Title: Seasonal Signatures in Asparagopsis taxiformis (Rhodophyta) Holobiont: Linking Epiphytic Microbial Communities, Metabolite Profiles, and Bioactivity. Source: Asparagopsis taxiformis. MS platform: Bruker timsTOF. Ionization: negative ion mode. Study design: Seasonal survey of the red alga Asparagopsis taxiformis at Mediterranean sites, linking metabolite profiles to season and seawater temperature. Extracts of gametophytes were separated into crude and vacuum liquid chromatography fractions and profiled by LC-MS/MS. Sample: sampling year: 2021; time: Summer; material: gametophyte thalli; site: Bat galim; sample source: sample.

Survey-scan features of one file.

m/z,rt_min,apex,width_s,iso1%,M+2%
340.878,12.41,2.2e3,27,-,-
323.884,12.41,2.0e3,15,-,-
406.849,12.44,2.1e3,29,-,-
456.805,12.44,1.2e3,5,-,-
198.937,12.48,2.2e3,40,-,-
472.820,12.48,2.1e3,21,-,-
180.926,12.51,1.6e3,19,-,-
280.852,12.53,1.5e3,11,-,-
388.839,12.55,1.9e3,25,-,-
158.944,12.56,2.9e3,94,-,-
300.885,12.56,2.7e3,49,-,-
424.816,12.56,1.8e3,30,-,-
440.817,12.60,1.5e3,21,-,-
384.823,12.61,2.1e3,39,-,-
462.799,12.61,1.4e3,22,-,-
115.004,12.63,1.6e3,27,-,-
238.911,12.63,1.5e3,55,-,-
402.832,12.65,1.6e3,29,-,-
504.781,12.67,1.5e3,40,-,-
520.764,12.68,1.1e3,10,-,-
460.813,12.70,1.5e3,16,-,-
480.787,12.70,1.3e3,23,-,-
518.800,12.70,1.2e3,6,-,-
460.816,12.72,1.6e3,51,-,-
464.791,12.72,1.5e3,19,-,-
400.823,12.72,1.5e3,11,-,-
340.859,12.73,3.0e3,51,-,-
380.850,12.73,1.3e3,16,-,-
216.854,12.75,1.8e3,13,-,-
300.867,12.79,2.2e3,60,-,-
172.958,12.79,1.6e3,12,-,-
522.774,12.79,1.5e3,46,-,-
500.792,12.79,1.4e3,36,-,-
442.807,12.80,1.7e3,51,-,-
133.014,12.82,3.2e3,57,-,-
482.797,12.82,1.7e3,56,-,-
362.841,12.84,2.0e3,67,-,-
220.900,12.85,2.9e3,75,-,-
420.825,12.87,2.8e3,51,-,-
438.835,12.87,2.2e3,44,-,-
